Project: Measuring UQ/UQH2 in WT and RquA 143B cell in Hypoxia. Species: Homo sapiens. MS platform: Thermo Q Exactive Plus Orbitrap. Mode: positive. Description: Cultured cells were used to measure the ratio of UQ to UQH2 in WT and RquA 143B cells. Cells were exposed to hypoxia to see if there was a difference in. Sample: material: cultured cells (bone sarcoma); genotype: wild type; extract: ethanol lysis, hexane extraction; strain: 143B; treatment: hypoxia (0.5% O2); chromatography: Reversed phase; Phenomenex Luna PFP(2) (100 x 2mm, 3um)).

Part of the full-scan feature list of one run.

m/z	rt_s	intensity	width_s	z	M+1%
663.496	269	1.1e6	2	1	48
850.652	269	8.1e5	4	-	-
779.588	269	8.0e5	3	-	-
689.513	269	5.9e5	1	-	-
690.536	269	5.7e5	2	-	-
717.427	269	2.7e5	2	1	38
975.752	269	2.5e5	4	-	-
767.558	269	1.9e5	1	-	-
679.485	269	3.5e5	2	-	-
691.528	269	3.4e5	3	-	-
684.553	269	3.0e5	2	1	49
885.642	269	4.6e5	2	-	-
658.540	269	4.5e5	2	-	-
786.605	269	6.2e6	1	-	-
807.622	269	2.4e6	0	-	-
830.725	269	2.1e5	1	-	-
748.613	269	1.5e6	5	-	-
623.521	269	7.7e5	2	1	39
775.627	269	3.9e5	5	-	-
869.648	269	2.9e5	2	1	63
886.645	269	2.6e5	2	1	40
859.666	269	2.1e5	1	-	-
624.629	269	1.4e6	2	1	45
852.682	269	4.2e5	3	1	45
736.572	269	3.9e5	5	-	-
860.706	269	3.7e5	3	1	58
786.705	269	1.6e6	1	1	59
824.659	269	7.9e5	4	1	52
798.662	269	4.7e5	3	-	-
823.640	269	4.1e5	3	-	-
808.659	270	5.5e6	2	-	-
780.553	270	8.8e5	5	-	-
755.545	270	5.6e5	1	-	-
644.599	270	4.9e5	2	1	47
862.631	270	2.1e5	5	-	-
603.536	270	2.0e5	3	-	-
786.590	270	5.9e6	2	-	-
846.680	270	1.1e6	2	1	56
768.583	270	9.8e5	9	1	48
766.560	270	4.2e5	2	-	-
728.519	270	3.2e5	2	-	-
629.374	270	2.5e5	2	-	-
643.479	270	2.5e5	1	-	-
743.576	270	2.0e5	6	-	-
816.619	270	1.9e5	2	-	-
665.500	270	2.9e5	1	-	-
799.671	270	2.5e5	3	-	-
607.391	270	8.3e5	2	-	-
652.452	270	3.6e5	1	-	-
680.480	270	3.6e5	2	1	65
838.621	270	2.8e5	2	-	-
688.630	270	2.8e5	3	-	-
794.594	270	7.5e5	5	1	59
766.556	270	5.0e5	1	-	-
784.570	271	1.3e6	2	-	-
665.519	271	3.1e5	1	-	-
837.615	271	2.9e5	2	-	-
624.416	271	2.1e5	1	1	52
820.659	271	1.2e6	3	1	57
631.497	271	1.0e6	2	1	40
792.587	271	7.4e5	2	-	-
608.414	271	7.1e5	2	1	37
686.598	271	3.0e5	1	-	-
639.498	271	2.1e5	3	-	-
695.560	271	1.8e5	1	1	36
659.528	271	1.3e6	2	1	48
808.581	271	8.2e5	2	-	-
810.594	271	7.8e5	2	1	48
664.455	271	2.2e5	3	-	-
793.607	271	6.2e5	3	-	-
834.673	272	5.5e5	2	-	-
661.436	273	2.5e5	2	1	48
767.599	273	1.3e6	3	-	-
835.675	273	2.7e5	1	-	-
616.639	273	2.6e5	3	1	19
647.459	273	1.3e6	2	1	45
626.590	274	3.2e5	2	-	-
644.597	274	3.1e5	2	1	49
666.577	274	2.5e5	2	1	48
820.672	274	2.0e5	1	1	54
627.455	275	8.2e5	2	1	42
838.727	275	2.8e5	3	1	58
860.697	275	5.6e5	2	1	58
649.521	275	2.3e5	2	1	55
616.628	275	2.2e5	2	-	-
628.620	275	1.9e5	1	-	-
834.682	276	3.7e6	3	1	54
651.553	276	4.4e5	2	1	47
812.700	277	2.3e6	5	-	-
795.696	277	6.7e5	5	1	19
813.702	277	1.3e6	5	-	-
794.695	277	1.2e6	5	-	-
850.654	277	7.9e5	3	1	58
623.386	277	5.1e5	2	1	42
836.571	279	2.1e5	3	-	-
663.219	279	5.9e5	2	1	50
663.153	279	2.3e5	3	1	48
752.537	279	2.0e5	5	-	-
680.480	279	1.4e7	3	1	49
708.511	279	5.8e6	4	1	48
736.542	279	5.3e6	3	1	52
726.461	279	1.2e6	2	1	49
750.522	279	8.6e5	4	-	-
663.688	279	5.4e5	3	1	50
722.503	279	2.2e5	3	1	51
663.757	279	2.2e5	2	1	43
663.454	279	8.7e7	3	1	45
685.434	279	7.5e6	3	1	45
607.391	279	3.0e6	2	1	41
702.412	279	1.3e6	2	-	-
664.272	279	2.0e5	3	-	-
814.703	279	5.0e5	3	-	-
731.489	279	5.8e5	4	-	-
701.409	279	2.7e6	3	-	-
703.413	279	4.9e5	2	1	18
751.526	279	4.1e5	4	-	-
616.635	280	2.7e5	6	-	-
852.669	281	2.4e5	6	-	-
838.721	281	2.3e5	5	1	26
836.701	282	1.5e6	4	1	46
815.729	282	5.3e5	3	-	-
652.661	282	2.8e5	5	1	45
814.711	282	8.1e5	2	-	-
816.729	282	2.1e5	4	-	-
617.506	283	4.1e5	2	1	45
628.603	283	3.1e6	2	1	46
646.613	283	3.1e6	2	1	49
668.595	283	2.3e6	2	1	48
808.580	283	9.5e5	5	-	-
796.596	283	5.2e5	5	1	55
792.589	283	4.9e5	9	-	-
783.570	283	4.1e5	19	-	-
794.695	283	3.5e5	2	-	-
822.639	283	2.8e5	4	1	51
848.690	283	2.7e5	4	1	63
795.625	283	2.6e5	2	-	-
798.650	283	2.1e5	3	-	-
655.559	283	2.1e5	2	1	57
705.594	283	3.1e5	3	-	-
820.611	283	1.8e5	4	-	-
703.574	283	2.9e5	4	1	50
809.583	283	4.7e5	5	-	-
766.568	283	2.7e5	4	-	-
602.588	283	1.6e6	3	1	42
620.598	283	1.4e6	4	1	43
642.578	283	9.3e5	3	1	43
814.625	283	3.1e5	2	-	-
794.592	284	2.0e5	5	-	-
616.568	284	3.2e5	3	-	-
640.643	286	2.0e5	13	-	-
679.583	287	3.8e5	3	1	45
657.589	288	2.0e5	4	-	-
814.624	288	1.9e5	5	-	-
656.595	289	3.1e5	5	-	-
634.615	289	6.9e5	5	1	48
616.606	289	7.0e5	5	1	44
840.739	290	2.2e5	7	-	-
615.630	290	9.1e5	27	-	-
610.594	291	6.4e5	34	1	44
608.594	291	3.0e5	4	1	45
638.651	291	2.0e5	12	1	42
603.522	292	5.3e5	4	1	39
862.714	292	4.4e5	7	1	67
834.680	293	2.1e5	5	-	-
645.541	293	2.0e5	2	-	-
647.459	293	9.1e6	2	1	47
750.407	293	9.3e5	4	1	49
814.626	293	5.6e5	5	-	-
754.540	293	4.8e5	19	1	45
794.589	293	3.0e5	7	1	48
742.572	293	2.2e5	6	1	67
834.598	293	1.9e5	5	-	-
619.526	293	1.9e5	2	-	-
822.617	293	1.8e5	3	-	-
815.642	293	2.4e5	2	-	-
636.629	294	2.4e5	6	1	50
670.610	294	3.9e6	3	1	47
630.619	295	6.3e6	6	1	47
648.629	295	5.9e6	5	-	-
610.185	295	3.5e6	3	1	59
649.632	295	2.8e6	5	-	-
674.643	296	2.5e5	4	1	49
656.636	296	1.9e5	5	-	-
686.585	296	2.6e5	4	-	-
604.604	298	2.6e6	4	1	44
622.614	298	2.3e6	4	1	44
644.593	298	6.3e5	4	1	46
616.635	299	2.4e5	8	-	-
606.620	301	4.0e5	6	1	39
650.645	302	2.9e6	4	1	49
662.646	303	3.0e5	5	-	-
644.633	303	3.0e5	5	1	47
624.630	305	1.2e6	4	1	48
646.612	305	2.4e5	4	1	42
658.610	306	5.1e5	3	-	-
659.613	306	2.5e5	3	1	26
618.618	306	9.3e5	4	1	46
636.629	306	8.4e5	4	1	46
616.574	308	4.1e5	5	-	-
615.585	308	8.0e5	8	-	-
600.609	309	3.3e5	51	1	50
658.650	311	6.0e5	4	1	53
676.660	311	7.2e5	4	1	49
638.650	311	3.1e5	8	1	44
698.642	311	2.0e5	4	1	51
727.569	312	1.9e5	5	-	-
684.203	312	3.3e6	3	1	68
650.645	314	5.8e6	5	1	46
632.634	314	5.8e6	6	1	47
672.626	314	1.5e6	5	1	47
615.621	315	6.4e5	4	-	-
635.651	316	3.7e5	6	-	-
608.643	317	3.2e5	3	-	-
615.630	318	7.5e5	63	-	-
616.624	318	2.0e5	4	1	26
678.675	320	2.1e5	5	1	51
652.660	324	1.8e6	6	1	47
646.651	325	2.4e5	7	-	-
664.660	325	2.6e5	6	1	49
616.637	329	2.3e5	79	1	25
636.666	337	7.6e5	5	1	46
678.676	337	6.4e5	7	1	50
660.665	337	5.3e5	7	1	50
870.585	346	2.2e5	4	-	-
758.222	346	1.7e6	6	1	75
863.691	355	4.0e5	4	1	70
880.719	355	3.7e5	5	1	69
885.672	355	2.7e5	4	1	62
901.642	355	2.0e5	4	1	60
764.512	360	2.4e5	70	-	-
832.240	398	8.3e5	8	1	81
834.240	398	5.8e5	8	1	55
638.611	405	1.9e5	33	-	-
881.757	425	2.8e5	6	1	53
897.730	425	2.6e5	7	1	68
855.740	429	1.9e5	7	-	-
871.716	430	2.1e5	6	1	65
908.258	461	3.4e5	11	-	-
906.259	462	4.3e5	11	1	90
909.259	462	1.9e5	10	1	54
788.891	535	2.1e5	75	-	-
826.568	582	2.9e5	2	1	53
810.601	582	1.4e6	5	1	43
860.623	582	2.3e5	2	-	-
836.624	583	7.3e5	3	1	41
864.658	583	2.7e5	2	1	53
790.519	583	6.0e6	1	-	-
791.533	583	3.6e6	1	-	-
820.623	583	8.8e5	4	1	51
824.650	583	8.7e5	3	-	-
649.517	583	3.0e5	2	1	52
805.610	583	2.9e5	1	-	-
840.664	583	2.9e5	3	-	-
828.654	583	1.9e5	2	1	56
842.579	583	1.9e5	1	-	-
834.604	583	1.5e6	4	1	55
825.666	583	3.8e5	4	-	-
802.652	583	3.3e5	1	-	-
708.537	583	3.1e5	2	-	-
788.616	583	2.1e7	4	1	49
760.585	583	1.4e7	5	1	45
786.601	583	1.0e7	5	1	45
758.570	583	9.7e6	6	1	48
748.517	583	9.5e6	4	1	48
740.523	583	7.5e6	3	1	46
762.601	583	6.7e6	4	1	40
772.621	583	5.2e6	4	1	46
814.636	583	4.0e6	4	-	-
764.513	583	3.2e6	2	1	50
796.592	583	2.9e6	2	1	42
792.586	583	2.5e6	4	1	45
774.645	583	2.3e6	1	1	33
780.590	583	2.2e6	3	1	52
744.590	583	1.9e6	5	1	45
822.622	583	1.4e6	3	1	52
770.607	583	1.3e6	4	1	41
794.607	583	1.1e6	5	1	47
722.495	583	1.0e6	1	-	-
798.643	583	9.9e5	4	1	46
812.626	583	8.7e5	5	-	-
752.551	583	7.9e5	3	-	-
818.603	583	6.7e5	4	1	55
723.508	583	5.3e5	2	-	-
691.541	583	4.0e5	2	-	-
838.638	583	4.0e5	1	1	39
816.555	583	3.2e5	1	-	-
848.655	583	3.1e5	1	-	-
850.653	583	3.0e5	1	-	-
784.021	583	2.7e5	3	-	-
710.514	583	2.6e5	2	1	38
772.006	583	2.5e5	2	-	-
788.042	583	2.3e5	1	-	-
792.020	583	1.9e5	1	-	-
746.580	583	2.5e7	3	1	46
732.555	583	8.0e6	6	-	-
720.588	583	5.1e6	5	1	43
734.569	583	3.8e6	6	1	39
813.687	583	3.6e6	5	-	-
808.588	583	2.0e6	4	1	54
605.548	583	1.8e6	3	1	47
754.572	583	1.8e6	3	1	47
778.574	583	9.2e5	2	1	51
776.519	583	5.0e5	2	2	61
730.580	583	4.7e5	3	1	53
806.593	583	4.5e5	3	-	-
728.559	583	4.4e5	3	-	-
702.546	583	4.0e5	2	-	-
783.035	583	3.5e5	2	-	-
841.484	583	2.7e5	2	-	-
832.598	583	2.6e5	1	1	48
717.567	583	6.3e5	8	-	-
797.030	583	4.9e5	2	1	58
847.464	583	3.9e5	3	-	-
729.591	583	3.5e5	5	-	-
779.028	583	2.0e5	1	-	-
782.577	583	1.2e6	4	1	45
803.476	583	9.1e5	2	1	64
817.570	583	3.4e5	1	2	50
743.563	583	2.9e5	3	-	-
810.076	583	2.5e5	1	-	-
791.015	583	2.5e5	2	-	-
776.029	583	5.3e5	2	-	-
796.057	583	4.9e5	2	-	-
816.571	583	3.0e5	1	-	-
809.086	583	2.9e5	2	-	-
761.035	583	2.3e5	3	-	-
805.032	583	2.2e5	1	-	-
804.062	583	2.0e5	1	-	-
775.034	583	5.9e5	2	-	-
753.544	583	4.9e5	3	2	58
890.528	583	3.4e5	2	-	-
785.010	583	3.3e5	2	-	-
795.052	583	3.3e5	3	-	-
781.038	583	3.2e5	2	-	-
800.619	583	3.1e5	2	-	-
794.040	583	2.7e5	2	-	-
768.028	583	2.6e5	3	-	-
817.084	583	2.6e5	2	-	-
892.537	583	2.6e5	1	-	-
792.025	583	2.5e5	2	-	-
762.044	583	2.5e5	2	-	-
797.445	583	2.2e5	2	1	54
852.490	583	2.0e5	2	-	-
825.478	583	1.9e5	1	-	-
862.492	584	3.3e5	3	-	-
786.022	584	2.7e5	3	-	-
774.037	584	2.7e5	3	-	-
846.464	584	2.6e5	1	-	-
835.472	584	2.4e5	2	1	84
800.054	584	2.3e5	1	-	-
860.474	584	2.2e5	2	-	-
805.437	584	5.5e5	1	-	-
789.044	584	3.4e5	3	-	-
803.073	584	3.3e5	2	-	-
806.053	584	2.7e5	3	-	-
790.027	584	2.6e5	2	-	-
889.528	584	2.4e5	2	-	-
801.542	584	2.2e5	1	-	-
875.524	584	2.1e5	1	-	-
780.038	584	1.9e5	3	-	-
802.498	584	4.3e5	2	-	-
849.500	584	4.1e5	2	1	65
863.503	584	4.0e5	2	1	79
891.537	584	3.9e5	2	1	55
802.064	584	3.8e5	2	-	-
848.482	584	3.6e5	2	-	-
755.030	584	3.5e5	3	1	63
841.726	584	3.1e5	3	-	-
889.519	584	3.0e5	2	-	-
793.023	584	2.7e5	2	-	-
816.076	584	2.6e5	1	-	-
853.487	584	2.3e5	2	1	79
888.518	584	2.2e5	3	-	-
838.480	584	2.2e5	2	-	-
810.086	584	2.2e5	1	-	-
887.509	584	2.2e5	2	-	-
769.038	584	2.1e5	1	-	-
800.043	584	2.1e5	1	-	-
778.021	584	2.1e5	2	-	-
779.023	584	1.9e5	1	-	-
807.072	584	1.9e5	1	2	124
757.574	584	1.9e5	2	-	-
861.479	584	3.4e5	2	-	-
806.454	584	2.9e5	2	1	39
816.063	584	2.2e5	2	-	-
801.551	584	2.1e5	1	-	-
876.514	584	1.8e5	2	2	64
788.052	584	3.0e5	3	-	-
774.046	584	2.3e5	1	-	-
857.498	584	1.9e5	1	1	70
823.462	584	4.5e5	2	-	-
822.460	584	3.2e5	3	-	-
837.503	584	2.3e5	2	-	-
825.457	584	2.1e5	1	-	-
766.538	584	7.4e6	6	1	50
775.538	584	6.4e5	3	-	-
807.598	584	2.2e5	3	-	-
851.486	584	1.9e5	3	-	-
774.528	585	6.1e5	4	-	-
817.561	585	2.0e5	1	-	-
